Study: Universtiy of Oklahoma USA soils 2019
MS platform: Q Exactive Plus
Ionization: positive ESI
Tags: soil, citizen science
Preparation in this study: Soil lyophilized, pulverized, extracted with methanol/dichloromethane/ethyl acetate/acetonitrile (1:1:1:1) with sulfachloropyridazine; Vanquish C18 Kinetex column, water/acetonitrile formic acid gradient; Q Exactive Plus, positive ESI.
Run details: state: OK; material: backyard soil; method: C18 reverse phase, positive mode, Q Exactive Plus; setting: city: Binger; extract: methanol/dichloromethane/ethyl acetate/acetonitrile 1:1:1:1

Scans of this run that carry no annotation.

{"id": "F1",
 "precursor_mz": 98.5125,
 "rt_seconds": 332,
 "MZ": [56.9655],
 "abundance": [100]}

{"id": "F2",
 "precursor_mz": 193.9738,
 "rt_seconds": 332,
 "MZ": [56.9655,57.0706,58.0658,59.0736,105.0335,107.0494,135.0441,152.9475,170.9577,177.0235,189.0428],
 "abundance": [5,4,25,1,2,18,100,3,4,1,1]}

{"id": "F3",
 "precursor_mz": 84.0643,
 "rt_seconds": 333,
 "MZ": [56.0502,70.0220],
 "abundance": [100,29]}

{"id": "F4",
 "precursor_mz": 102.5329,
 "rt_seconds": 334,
 "MZ": [52.9201,56.9655,70.0131,77.9594,79.0184,88.0236],
 "abundance": [1,100,11,1,40,17]}

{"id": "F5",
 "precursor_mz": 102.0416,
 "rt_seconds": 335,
 "MZ": [56.9655,70.0131,79.0184,88.0235],
 "abundance": [100,14,49,24]}

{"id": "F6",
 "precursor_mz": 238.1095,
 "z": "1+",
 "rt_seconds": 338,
 "MZ": [56.9656,73.0351,75.9001,81.0703,91.0542,108.0810,109.0649,109.1015,119.0857,135.1045,136.1121,142.1291,178.1225,203.0606],
 "abundance": [2,2,1,2,3,2,11,2,2,2,14,2,100,2]}

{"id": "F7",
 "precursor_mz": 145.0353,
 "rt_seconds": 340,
 "MZ": [60.9871,62.9297,78.9976,84.9600,97.0079,99.0037,103.9558,104.0088,120.0236,121.9662,122.0193,140.0296,145.0350],
 "abundance": [4,3,6,2,12,1,1,3,2,9,100,2,18]}

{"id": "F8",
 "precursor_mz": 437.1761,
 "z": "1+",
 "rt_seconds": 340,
 "MZ": [283.0970,359.1283,360.1363,437.1753],
 "abundance": [14,4,30,100]}

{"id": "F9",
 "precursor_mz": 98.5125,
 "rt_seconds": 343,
 "MZ": [56.9655,70.0658],
 "abundance": [100,1]}

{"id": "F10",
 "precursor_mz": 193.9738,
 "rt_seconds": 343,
 "MZ": [56.9654,58.0658,107.0493,135.0440,152.9467,170.9578,176.0704],
 "abundance": [2,26,17,100,1,1,1]}

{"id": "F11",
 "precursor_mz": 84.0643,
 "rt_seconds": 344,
 "MZ": [56.0502,69.0581],
 "abundance": [100,4]}

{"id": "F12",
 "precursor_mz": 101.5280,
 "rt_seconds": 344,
 "MZ": [56.9655,59.0610,61.0077,70.0131,79.0183,88.0235,97.9916],
 "abundance": [100,4,1,16,48,17,2]}

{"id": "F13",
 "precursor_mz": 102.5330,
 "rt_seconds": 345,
 "MZ": [56.9655,65.0492,67.0692,70.0131,79.0184,88.0234],
 "abundance": [100,1,1,11,46,17]}

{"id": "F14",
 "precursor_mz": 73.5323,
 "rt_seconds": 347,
 "MZ": [52.4029,55.3524,56.0501,57.0343,59.9148,60.9934,71.6255],
 "abundance": [10,11,100,46,11,12,12]}

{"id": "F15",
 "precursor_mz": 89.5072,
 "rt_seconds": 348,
 "MZ": [61.0290,71.0692,72.0451,72.0814],
 "abundance": [28,4,10,100]}

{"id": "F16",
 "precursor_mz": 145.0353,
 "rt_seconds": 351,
 "MZ": [60.9871,62.9297,78.9975,80.9932,84.9601,97.0079,99.0035,103.9558,104.0088,120.0236,121.9662,122.0193,140.0298,145.0351],
 "abundance": [4,4,6,1,2,13,2,1,4,2,11,100,2,21]}

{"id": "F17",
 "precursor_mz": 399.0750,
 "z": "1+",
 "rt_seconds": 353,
 "MZ": [56.9655,70.0642,70.0684,84.9601,95.0492,105.0337,149.0596,160.9911,179.0013,197.0120,202.0175,215.0223,220.0278,238.0386,267.0536,269.0330,285.0638,290.0688,317.1585,371.0793,389.0915,399.0743],
 "abundance": [25,2,1,9,4,71,67,3,18,92,3,23,13,3,11,1,3,3,5,20,2,100]}

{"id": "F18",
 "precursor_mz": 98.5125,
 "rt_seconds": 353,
 "MZ": [56.9655,57.0454,70.0658,71.0770],
 "abundance": [100,1,2,3]}

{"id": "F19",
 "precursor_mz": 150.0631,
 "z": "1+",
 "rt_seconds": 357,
 "MZ": [53.0392,54.0426,95.0494,96.0527,105.0337,106.0371,122.0192,150.0630],
 "abundance": [1,1,2,4,27,88,2,100]}

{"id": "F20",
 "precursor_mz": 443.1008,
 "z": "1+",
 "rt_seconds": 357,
 "MZ": [56.9655,95.0494,105.0337,119.0014,149.0596,160.9905,163.0276,179.0012,181.0381,197.0120,202.0173,215.0224,220.0277,238.0378,249.0430,267.0539,285.0637,290.0707,293.0676,311.0794,415.1067,443.1007],
 "abundance": [13,3,50,3,66,1,9,12,2,49,2,17,9,1,1,10,2,1,3,9,7,100]}

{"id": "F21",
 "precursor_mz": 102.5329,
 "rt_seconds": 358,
 "MZ": [56.9655,70.0130,79.0184,88.0236],
 "abundance": [100,11,42,19]}

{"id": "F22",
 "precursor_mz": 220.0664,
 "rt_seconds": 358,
 "MZ": [53.0393,56.9655,77.0389,95.0495,100.9912,105.0337,106.0370,119.0015,160.9899,163.0276,179.0013,181.0382,186.0440,197.0120,198.0155,201.0052,202.0173,215.0224],
 "abundance": [5,14,2,11,1,100,8,2,1,7,7,1,1,27,3,1,1,8]}

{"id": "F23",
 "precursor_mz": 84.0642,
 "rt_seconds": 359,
 "MZ": [56.0502],
 "abundance": [100]}

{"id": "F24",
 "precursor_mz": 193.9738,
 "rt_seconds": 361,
 "MZ": [56.9654,57.0707,58.0658,91.0545,107.0494,135.0440,149.0592,152.9471,176.0697,193.9723],
 "abundance": [4,1,22,1,19,100,2,2,1,1]}

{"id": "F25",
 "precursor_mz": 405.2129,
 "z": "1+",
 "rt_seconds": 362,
 "MZ": [57.0706,98.9757,143.0850,169.1007,203.1430,219.1741,247.0547,265.0818,267.0966,270.0709,285.1072,303.1176,308.1229,323.1591,326.1339,335.1518,336.1562,341.1696,359.1762,364.1871,382.1963,405.2127],
 "abundance": [76,4,14,5,25,51,55,11,21,14,60,19,13,47,9,6,21,8,17,6,100,9]}

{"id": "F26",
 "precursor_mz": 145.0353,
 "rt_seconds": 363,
 "MZ": [60.9871,62.9297,78.9976,84.9600,97.0079,103.9559,104.0089,120.0237,121.9661,122.0193,140.0298,145.0351],
 "abundance": [4,7,6,4,12,2,3,3,14,100,3,22]}

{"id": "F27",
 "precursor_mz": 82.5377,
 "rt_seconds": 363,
 "MZ": [55.0550,56.9275,63.1169,69.7163,69.7204,70.3765],
 "abundance": [35,15,14,100,45,14]}

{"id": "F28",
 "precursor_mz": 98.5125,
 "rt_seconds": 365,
 "MZ": [56.9655,57.0454,70.0657],
 "abundance": [100,2,3]}

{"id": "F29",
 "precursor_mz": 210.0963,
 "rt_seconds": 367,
 "MZ": [56.9655,57.0706,84.9601,86.9562,98.9757,102.9705,105.0340,116.9862,134.9966,138.0439,140.0018,158.9705,159.0491,161.9581,166.9503,175.9554,176.9805,184.9605,186.9649,194.9910,199.9966,204.9752],
 "abundance": [21,33,46,6,38,4,12,23,13,7,9,4,10,9,11,32,78,18,100,8,10,12]}

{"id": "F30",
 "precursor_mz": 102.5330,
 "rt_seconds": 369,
 "MZ": [56.9655,67.0439,70.0131,77.0729,79.0184,88.0235],
 "abundance": [100,1,12,1,35,21]}

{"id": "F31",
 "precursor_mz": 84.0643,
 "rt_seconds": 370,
 "MZ": [56.0502,57.0711],
 "abundance": [100,5]}

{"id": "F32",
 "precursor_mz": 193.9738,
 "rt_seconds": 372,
 "MZ": [56.9656,58.0658,59.0737,107.0493,130.0172,135.0440,152.9469,170.9579,176.0705],
 "abundance": [1,29,1,17,1,100,3,4,2]}

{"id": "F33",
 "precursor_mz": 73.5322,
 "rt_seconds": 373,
 "MZ": [51.7166,56.0502,56.6199,57.0342],
 "abundance": [15,100,15,24]}

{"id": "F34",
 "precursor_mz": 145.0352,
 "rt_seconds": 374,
 "MZ": [60.9871,62.9297,78.9975,84.9601,97.0079,99.0036,103.9558,104.0089,120.0235,121.9662,122.0193,140.0296,145.0350],
 "abundance": [4,8,7,3,13,2,3,3,3,16,100,3,23]}

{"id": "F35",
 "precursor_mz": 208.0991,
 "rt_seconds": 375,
 "MZ": [56.9654,84.9601,102.9705,120.9809,125.9862,143.9967,162.0071,167.0126,174.9849,176.0668,184.9688],
 "abundance": [2,100,16,4,17,24,2,8,2,2,3]}

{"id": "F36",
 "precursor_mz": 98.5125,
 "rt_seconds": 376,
 "MZ": [56.9655,57.0454,70.0657,70.9928],
 "abundance": [100,2,2,4]}

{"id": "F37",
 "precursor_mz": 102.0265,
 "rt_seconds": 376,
 "MZ": [56.9655,70.0130,79.0184,88.0235,91.0279],
 "abundance": [100,13,50,21,1]}

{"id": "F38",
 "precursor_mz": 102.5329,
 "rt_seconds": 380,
 "MZ": [56.9655,70.0131,79.0184,88.0235,88.0574],
 "abundance": [100,6,42,16,1]}

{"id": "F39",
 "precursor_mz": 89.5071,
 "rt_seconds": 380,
 "MZ": [61.0291,72.0450,72.0813],
 "abundance": [28,9,100]}

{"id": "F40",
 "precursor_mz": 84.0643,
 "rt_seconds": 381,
 "MZ": [56.0502],
 "abundance": [100]}

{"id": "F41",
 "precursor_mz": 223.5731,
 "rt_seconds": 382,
 "MZ": [53.0393,56.9655,57.0707,91.0545,95.0495,105.0338,106.0372,145.0650,160.9904,163.0754,176.9806,177.9793,179.0014,194.9915,197.0121,198.0152,199.9964,200.9966,202.0174,215.0225,220.0278,221.0312],
 "abundance": [5,16,2,1,9,100,2,2,1,1,20,5,15,4,58,2,14,5,5,17,20,1]}

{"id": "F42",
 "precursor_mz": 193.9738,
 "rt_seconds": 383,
 "MZ": [56.9655,58.0658,107.0493,135.0440,152.9467,170.9575,176.0702],
 "abundance": [1,25,17,100,1,3,1]}

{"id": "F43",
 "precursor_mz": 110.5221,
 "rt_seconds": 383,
 "MZ": [56.9655,60.0450,69.0452,70.0658,72.9376,77.9992,79.0185,87.0044,88.0046,88.0235,90.9479,96.0096,97.0098,97.0288,99.0140,108.9582],
 "abundance": [13,7,5,2,6,13,5,100,15,13,6,11,11,4,7,1]}

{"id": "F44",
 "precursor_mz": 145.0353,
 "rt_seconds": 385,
 "MZ": [60.9871,62.9297,78.9975,84.9601,97.0080,103.9558,104.0088,120.0237,121.9662,122.0193,140.0298,145.0352],
 "abundance": [4,10,8,3,12,3,5,2,22,100,3,22]}

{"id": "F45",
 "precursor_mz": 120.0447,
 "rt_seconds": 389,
 "MZ": [67.9383,74.0604,102.0563,102.0916,120.0446],
 "abundance": [5,9,7,100,8]}

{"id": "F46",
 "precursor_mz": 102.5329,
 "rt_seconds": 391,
 "MZ": [56.9655,70.0132,79.0183,84.9097,88.0237],
 "abundance": [100,9,33,2,18]}

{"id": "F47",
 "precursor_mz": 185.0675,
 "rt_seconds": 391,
 "MZ": [56.9655,84.9601,91.0546,92.0581,97.9918,102.9704,114.9564,115.9640,116.0020,116.9717,117.9799,120.9812,125.9863,132.0337,134.0123,140.9958,143.9967,153.0455,162.0071,162.0511,167.0125,171.0560],
 "abundance": [7,100,45,1,1,14,4,1,2,6,4,4,9,3,1,1,14,6,11,9,1,6]}

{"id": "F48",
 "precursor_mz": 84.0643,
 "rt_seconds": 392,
 "MZ": [56.0502],
 "abundance": [100]}

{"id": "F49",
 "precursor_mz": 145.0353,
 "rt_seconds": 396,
 "MZ": [60.9872,62.9297,78.9975,84.9600,97.0079,103.9560,104.0090,120.0238,121.9663,122.0193,140.0297,145.0351],
 "abundance": [3,14,7,4,13,4,3,2,25,100,1,24]}

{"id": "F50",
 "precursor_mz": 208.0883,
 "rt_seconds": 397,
 "MZ": [56.9655,79.0548,84.9601,91.0547,102.9706,105.0704,120.9809,125.9863,143.9967,154.0721,162.0071,167.0127,174.9846,176.0668,184.9692,185.0722],
 "abundance": [4,2,100,2,16,1,4,18,24,1,2,10,1,3,3,1]}

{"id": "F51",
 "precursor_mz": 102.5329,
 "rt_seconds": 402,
 "MZ": [56.9655,70.0130,79.0184,88.0235],
 "abundance": [100,11,38,16]}

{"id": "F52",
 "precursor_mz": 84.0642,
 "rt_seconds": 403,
 "MZ": [53.0711,56.0501],
 "abundance": [5,100]}

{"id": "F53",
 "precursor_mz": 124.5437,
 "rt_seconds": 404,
 "MZ": [83.0608,84.0448,84.0561,107.0606],
 "abundance": [100,13,23,27]}

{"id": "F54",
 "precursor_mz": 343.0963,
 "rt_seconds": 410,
 "MZ": [56.9655,105.0337,131.0378,147.0325,149.0483,163.0753,167.0591,172.0639,179.0007,197.0118,215.0228,220.0284,222.9909,235.0639,253.0743,271.0848,276.0912,279.0533,297.0639,302.0695,320.0802,343.0961],
 "abundance": [69,74,15,11,38,61,7,7,11,38,13,8,8,13,81,34,17,61,100,31,28,9]}

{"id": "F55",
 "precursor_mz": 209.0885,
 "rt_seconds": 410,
 "MZ": [56.9655,57.0706,69.0704,71.0486,79.0817,81.0700,84.9601,85.9635,91.0542,93.0699,95.0857,97.0649,102.9708,125.9863,126.9901,131.0495,135.1165,143.9970,145.0002,153.1266,167.0128,168.0161],
 "abundance": [12,8,2,4,2,2,100,19,2,2,2,3,14,16,4,3,2,13,4,3,2,2]}

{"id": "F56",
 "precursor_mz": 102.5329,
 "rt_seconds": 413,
 "MZ": [56.9655,70.0131,71.8873,79.0183,88.0235],
 "abundance": [100,11,2,34,17]}

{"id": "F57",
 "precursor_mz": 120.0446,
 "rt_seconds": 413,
 "MZ": [102.0916,120.0442],
 "abundance": [100,15]}

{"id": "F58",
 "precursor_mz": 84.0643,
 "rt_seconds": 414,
 "MZ": [56.0502],
 "abundance": [100]}

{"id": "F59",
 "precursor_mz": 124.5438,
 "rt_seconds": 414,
 "MZ": [83.0609,84.0447,84.0561,107.0606],
 "abundance": [100,13,21,27]}

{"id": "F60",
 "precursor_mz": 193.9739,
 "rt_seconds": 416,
 "MZ": [56.9656,58.0658,107.0494,135.0440,152.9470,170.9573,176.0704],
 "abundance": [1,24,21,100,2,2,3]}
